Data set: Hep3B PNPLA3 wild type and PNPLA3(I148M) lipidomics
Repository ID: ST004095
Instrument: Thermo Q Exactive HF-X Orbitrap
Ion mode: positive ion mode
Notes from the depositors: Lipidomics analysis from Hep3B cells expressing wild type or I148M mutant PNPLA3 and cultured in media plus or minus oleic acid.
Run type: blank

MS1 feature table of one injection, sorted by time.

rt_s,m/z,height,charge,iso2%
1201,549.5398,1.4e5,-,-
1201,539.5415,1.1e5,-,-
1201,287.0804,1.1e5,-,-
1201,663.6097,1.1e5,-,-
1201,293.2101,1.0e5,-,-
1201,369.3109,8.9e4,-,-
1202,319.2841,1.4e5,-,-
1202,428.3849,1.3e5,-,-
1202,710.6927,1.2e5,-,-
1202,204.1230,1.0e5,-,-
1202,327.2893,8.9e4,-,-
1202,996.9425,1.6e5,-,-
1202,327.2011,1.4e5,-,-
1202,409.3711,1.4e5,-,-
1202,241.1797,1.3e5,-,-
1202,260.1857,1.3e5,-,-
1203,314.2685,1.3e5,-,-
1203,989.8633,9.5e4,-,-
1204,255.1952,1.4e5,-,-
1204,211.0926,1.3e5,-,-
1204,757.6937,1.1e5,-,-
1204,212.1435,1.1e5,-,-
1204,719.6177,9.8e4,-,-
1204,1285.1632,9.2e4,-,-
1205,1119.9644,1.9e5,-,-
1205,529.4615,1.8e5,-,-
1205,421.2007,1.6e5,-,-
1205,835.6176,1.4e5,-,-
1205,701.5611,1.3e5,-,-
1205,235.1006,1.1e5,-,-
1205,263.1165,1.0e5,-,-
1205,233.1533,9.9e4,-,-
1205,208.1331,8.1e4,-,-
1206,311.2944,1.2e5,-,-
1206,267.2317,1.0e5,-,-
1206,281.1728,9.8e4,-,-
1206,281.2108,9.7e4,-,-
1206,266.1472,9.3e4,-,-
1206,339.2144,8.7e4,-,-
1207,966.8669,1.5e5,-,-
1207,646.6327,1.5e5,-,-
1207,316.2481,1.5e5,-,-
1207,258.2063,1.3e5,-,-
1207,303.2318,1.3e5,-,-
1207,300.2897,1.2e5,-,-
1207,660.5161,1.1e5,-,-
1207,652.5748,8.1e4,-,-
1208,761.6485,1.3e5,-,-
1208,244.1543,1.2e5,-,-
1208,966.9171,1.1e5,-,-
1208,353.2300,1.1e5,-,-
1208,325.2728,8.4e4,-,-
1209,565.5394,1.4e5,-,-
1209,425.2870,1.3e5,-,-
1209,1007.9426,1.3e5,-,-
1209,284.2947,1.2e5,-,-
1209,369.2987,9.4e4,-,-
1210,523.4519,1.7e5,-,-
1211,386.1960,1.4e5,-,-
1211,304.1752,1.0e5,-,-
1211,875.8541,2.0e5,-,-
1211,247.0924,1.6e5,-,-
1211,266.1383,1.2e5,-,-
1212,299.2581,1.3e5,-,-
1212,225.1848,1.1e5,-,-
1213,704.6589,1.4e5,-,-
1213,493.4756,1.3e5,-,-
1213,271.2266,1.3e5,-,-
1213,673.6950,1.2e5,-,-
1213,1043.9488,1.2e5,-,-
1213,496.3847,1.1e5,-,-
1214,231.1590,1.4e5,-,-
1214,274.1881,1.2e5,-,-
1214,805.6069,1.0e5,-,-
1214,322.2721,8.9e4,-,-
1215,853.7250,1.9e5,-,-
1215,216.1958,1.6e5,-,-
1215,492.3673,1.4e5,-,-
1215,270.2426,1.4e5,-,-
1215,432.2379,1.4e5,-,-
1215,267.2317,1.0e5,-,-
1215,271.1898,9.3e4,-,-
1216,827.7086,1.8e5,-,-
1216,577.5134,1.6e5,-,-
1216,748.6674,1.5e5,-,-
1216,239.1276,1.5e5,-,-
1216,833.2411,1.2e5,-,-
1216,421.3506,1.0e5,-,-
1217,710.6921,1.5e5,-,-
1217,463.3535,1.2e5,-,-
1217,253.1795,1.1e5,-,-
1217,369.3109,1.1e5,-,-
1217,421.2006,9.6e4,-,-
1217,259.2056,9.5e4,-,-
1218,335.2204,1.5e5,-,-
1218,551.5037,1.5e5,-,-
1218,308.2428,1.4e5,-,-
1218,616.4628,1.1e5,-,-
1219,213.1483,1.4e5,-,-
1219,226.1589,1.3e5,-,-
1219,451.4508,1.3e5,-,-
1219,439.2305,1.3e5,-,-
1219,689.6937,1.1e5,-,-
1219,759.5225,1.1e5,-,-
1219,299.2214,1.6e5,-,-
1219,302.1961,1.5e5,-,-
1219,502.3163,1.3e5,-,-
1219,983.8138,1.2e5,-,-
1219,518.3686,1.1e5,-,-
1220,288.2532,1.5e5,-,-
1220,966.8679,1.1e5,-,-
1220,272.2584,1.1e5,-,-
1220,227.1638,1.1e5,-,-
1220,216.9226,1.0e5,-,-
1220,372.3470,1.0e5,-,-
1220,498.3999,9.2e4,-,-
1221,272.2218,1.3e5,-,-
1221,408.3322,1.2e5,-,-
1221,203.0591,1.2e5,-,-
1221,568.4800,9.7e4,-,-
1221,325.2731,9.5e4,-,-
1222,214.3852,1.9e5,-,-
1222,266.1728,1.1e5,-,-
1223,241.1797,1.3e5,-,-
1223,707.0812,1.2e5,-,-
1223,642.6013,1.1e5,-,-
1224,518.2593,1.4e5,-,-
1224,261.0657,1.3e5,-,-
1224,616.4896,1.2e5,-,-
1224,225.1848,1.2e5,-,-
1225,253.2161,1.5e5,-,-
1225,835.6174,1.1e5,-,-
1226,816.7174,1.7e5,-,-
1226,241.2161,1.5e5,-,-
1226,401.3525,1.1e5,-,-
1226,303.2318,1.0e5,-,-
1226,722.5886,9.4e4,-,-
1226,271.1901,7.7e4,-,-
1227,216.1594,1.6e5,-,-
1227,1043.9483,1.3e5,-,-
1227,212.1435,9.9e4,-,-
1227,564.3589,9.8e4,-,-
1227,267.1588,9.3e4,-,-
1227,815.7789,1.6e5,-,-
1227,693.6869,1.6e5,-,-
1227,409.3707,1.5e5,-,-
1227,559.5168,1.2e5,-,-
1227,660.5168,1.2e5,-,-
1227,701.7299,1.1e5,-,-
1227,204.1230,1.0e5,-,-
1227,999.8747,1.0e5,-,-
1227,586.4530,9.8e4,-,-
1228,312.9880,1.5e5,-,-
1228,275.2005,1.0e5,-,-
1228,443.3339,9.3e4,-,-
1229,209.1535,1.5e5,-,-
1229,239.1275,1.3e5,-,-
1229,421.2007,1.3e5,-,-
1229,651.5718,1.3e5,-,-
1229,286.2457,7.9e4,-,-
1230,862.7852,2.0e5,1,-
1230,745.6965,1.7e5,-,-
1230,299.2580,1.3e5,-,-
1230,619.5948,1.3e5,-,-
1230,435.4552,1.1e5,-,-
1230,311.2944,1.1e5,-,-
1230,983.8138,1.1e5,-,-
1230,554.1757,9.8e4,-,-
1231,439.2309,1.2e5,-,-
1231,539.5414,1.1e5,-,-
1233,327.2012,1.2e5,-,-
1233,399.3469,1.2e5,-,-
1233,266.1382,1.1e5,-,-
1233,775.6739,1.0e5,-,-
1233,260.1855,9.0e4,-,-
1234,607.3907,1.5e5,-,-
1234,525.4698,9.9e4,-,-
1235,432.2379,1.4e5,-,-
1235,239.2004,1.3e5,-,-
1235,361.2218,1.2e5,-,-
1235,293.1739,1.2e5,-,-
1235,244.0856,1.0e5,-,-
1235,970.8901,9.5e4,-,-
1235,452.3577,1.4e5,-,-
1235,520.3324,1.3e5,-,-
1235,231.1202,1.2e5,-,-
1235,227.1639,1.1e5,-,-
1235,777.5762,1.0e5,-,-
1235,213.1483,9.6e4,-,-
1235,321.2405,8.8e4,-,-
1235,288.1804,8.8e4,-,-
1236,675.6228,1.9e5,-,-
1236,759.7150,1.5e5,-,-
1236,211.1692,1.4e5,-,-
1236,302.1959,1.3e5,-,-
1236,479.4823,1.3e5,-,-
1236,244.1543,1.3e5,-,-
1236,1043.9475,1.2e5,-,-
1236,287.2004,1.1e5,-,-
1236,658.6242,1.1e5,-,-
1236,271.2265,1.1e5,-,-
1236,326.2536,9.2e4,-,-
1237,275.1173,1.3e5,-,-
1237,492.3672,1.2e5,-,-
1237,246.1699,1.2e5,-,-
1237,352.3204,1.2e5,-,-
1237,212.1437,8.7e4,-,-
1238,549.4820,1.5e5,-,-
1238,327.2516,1.3e5,-,-
1238,689.6385,1.2e5,-,-
1238,616.4898,1.2e5,-,-
1238,259.2055,1.2e5,-,-
1238,596.5114,1.1e5,-,-
1238,507.5140,1.0e5,-,-
1238,1848.6722,1.0e5,-,-
1238,518.3689,1.0e5,-,-
1239,505.5098,1.5e5,-,-
1239,502.3165,1.1e5,-,-
1239,235.1692,1.0e5,-,-
1239,255.1585,9.3e4,-,-
1240,307.2247,1.6e5,-,-
1240,285.1694,1.5e5,-,-
1240,257.1360,1.2e5,-,-
1240,266.1472,1.2e5,-,-
1240,425.2869,1.2e5,-,-
1241,740.7045,2.0e5,-,-
1241,442.3005,1.5e5,-,-
1241,759.5226,1.2e5,-,-
1243,959.8455,1.8e5,-,-
1243,288.2532,1.5e5,-,-
1243,709.6121,1.4e5,-,-
1243,731.7209,1.2e5,-,-
1243,270.2425,1.1e5,-,-
1243,617.6325,8.4e4,-,-
1243,607.5456,1.9e5,-,-
1243,707.0806,1.6e5,-,-
1243,353.2299,1.4e5,-,-
1243,681.6852,1.2e5,-,-
1243,679.6042,1.1e5,-,-
1244,568.4804,1.4e5,-,-
1244,1007.8621,1.4e5,-,-
1244,500.1672,1.3e5,-,-
1244,451.4506,1.2e5,-,-
1244,549.5409,1.0e5,-,-
1245,775.7109,1.9e5,-,-
1245,327.2518,1.5e5,-,-
1245,505.0436,1.5e5,-,-
1245,496.3842,1.5e5,-,-
1245,267.1951,1.5e5,-,-
1245,777.5761,1.3e5,-,-
1245,239.1275,1.3e5,-,-
1245,321.2401,1.2e5,-,-
1246,577.5138,2.0e5,-,-
1246,284.2946,1.8e5,-,-
1246,289.1795,1.7e5,-,-
1246,221.1536,1.6e5,-,-
1246,218.1386,1.5e5,-,-
1246,353.1355,1.2e5,-,-
1246,707.6341,1.0e5,-,-
1247,940.8517,1.9e5,-,-
1247,965.8630,1.8e5,-,-
1247,936.8935,1.7e5,-,-
1247,719.6167,1.4e5,-,-
1247,928.8325,1.3e5,-,-
1247,717.6681,1.1e5,-,-
1248,1041.9285,1.9e5,-,-
1248,430.9136,1.8e5,-,-
1248,291.2528,1.8e5,-,-
1248,319.2840,1.6e5,-,-
1248,744.6434,1.5e5,-,-
1248,241.1793,1.4e5,-,-
1249,281.2474,1.8e5,-,-
1249,797.6877,1.6e5,-,-
1249,272.2582,1.6e5,-,-
1249,401.3243,1.5e5,-,-
1249,302.7919,1.4e5,-,-
1249,266.1728,1.4e5,-,-
1249,341.2668,1.2e5,-,-
1249,558.4209,1.2e5,-,-
1249,300.2894,1.1e5,-,-
1249,227.1274,1.1e5,-,-
1249,554.1752,1.0e5,-,-
1250,673.6955,1.7e5,-,-
1250,287.0806,1.3e5,-,-
1250,443.3340,1.3e5,-,-
1250,387.3453,8.7e4,-,-
1250,308.2428,1.4e5,-,-
1250,248.1240,1.3e5,-,-
1251,563.5335,1.8e5,-,-
1251,549.4818,1.6e5,-,-
1251,492.3677,1.3e5,-,-
1251,311.2943,1.3e5,-,-
1251,227.1640,1.3e5,-,-
1251,269.1744,1.1e5,-,-
1251,361.2217,1.0e5,-,-
1252,372.3209,1.5e5,-,-
1252,307.2248,1.4e5,-,-
1252,409.1977,1.2e5,-,-
1252,725.5168,1.1e5,-,-
1253,233.1535,1.6e5,-,-
1253,225.1847,1.6e5,-,-
1253,432.2379,1.5e5,-,-
1253,463.3534,1.4e5,-,-
1253,677.6627,1.2e5,-,-
1253,552.2434,1.1e5,-,-
1254,621.5995,1.6e5,-,-
1254,815.7781,1.4e5,-,-
1254,275.1173,1.1e5,-,-
1255,299.2581,1.2e5,-,-
1255,439.2305,1.0e5,-,-
1256,518.2594,1.3e5,-,-
1256,338.2173,1.3e5,-,-
1256,464.3571,1.1e5,-,-
1256,271.1901,1.1e5,-,-
1256,213.1483,1.1e5,-,-
1256,353.2298,9.5e4,-,-
1256,999.8720,9.5e4,-,-
1257,969.7732,1.7e5,-,-
1257,319.2839,1.2e5,-,-
1257,759.7139,1.2e5,-,-
1257,226.1590,1.1e5,-,-
1257,719.6161,9.8e4,-,-
1257,801.7262,9.6e4,-,-
1257,302.2326,9.3e4,-,-
1258,890.8164,1.8e5,-,-
1258,748.6659,1.7e5,-,-
1258,707.0815,1.5e5,-,-
1258,369.3111,1.4e5,-,-
1258,293.2100,1.4e5,-,-
1258,209.0808,1.3e5,-,-
1258,257.2667,1.3e5,-,-
1258,496.3848,1.3e5,-,-
1258,848.6311,8.8e4,-,-
1258,552.4859,1.2e5,-,-
1259,704.6576,1.8e5,-,-
1259,270.2427,1.2e5,-,-
1259,235.1692,1.2e5,-,-
1259,447.3456,1.2e5,-,-
1259,705.6931,1.1e5,-,-
1259,285.2060,1.0e5,-,-
1260,701.5609,1.4e5,-,-
1260,286.2456,1.1e5,-,-
1260,835.6175,9.9e4,-,-
1260,260.1855,9.7e4,-,-
1261,423.4194,1.4e5,-,-
1261,415.1270,1.4e5,-,-
1261,261.1096,1.4e5,-,-
1261,299.2214,1.3e5,-,-
1261,449.4343,1.3e5,-,-
1261,248.1241,1.2e5,-,-
1261,365.2290,1.2e5,-,-
1261,271.2265,1.1e5,-,-
1262,303.2318,1.4e5,-,-
1262,567.5732,1.2e5,-,-
1262,707.6349,1.2e5,-,-
1262,775.6734,1.1e5,-,-
1262,510.4779,1.0e5,-,-
1263,594.6008,1.8e5,-,-
1263,313.2363,1.6e5,-,-
1263,1549.4155,1.6e5,1,-
1263,1007.8627,1.5e5,-,-
1263,239.1276,1.3e5,-,-
1263,280.2633,1.3e5,-,-
1263,565.4616,1.1e5,-,-
1263,293.1737,1.1e5,-,-
1263,866.8096,9.9e4,-,-
1264,479.4823,1.5e5,-,-
1264,259.2056,1.3e5,-,-
1264,552.2438,1.3e5,-,-
1264,1041.9297,1.3e5,-,-
1265,209.1536,1.8e5,-,-
1265,269.0742,1.7e5,-,-
1265,493.4756,1.5e5,-,-
1265,689.6371,1.2e5,-,-
1265,241.1797,1.1e5,-,-
1265,937.0059,1.1e5,-,-
1265,694.6891,9.8e4,-,-
1265,816.7178,1.5e5,-,-
1265,255.2317,1.4e5,-,-
1265,288.2532,1.3e5,-,-
1266,492.3672,1.3e5,-,-
1266,353.1358,1.2e5,-,-
1266,465.4482,9.8e4,-,-
1266,244.1543,9.5e4,-,-
1267,281.2109,1.4e5,-,-
1267,270.2427,1.2e5,-,-
1267,291.2723,1.2e5,-,-
1267,507.5136,1.1e5,-,-
1267,705.6930,1.0e5,-,-
1268,983.8138,1.1e5,-,-
1268,648.6487,9.4e4,-,-
1269,243.1955,1.2e5,-,-
1269,225.1848,1.1e5,-,-
1269,502.3165,9.4e4,-,-
1269,333.2999,9.2e4,-,-
1270,207.1590,1.6e5,-,-
1270,567.5727,1.4e5,-,-
1270,554.1755,1.0e5,-,-
1270,352.3208,1.0e5,-,-
1271,302.1961,1.8e5,-,-
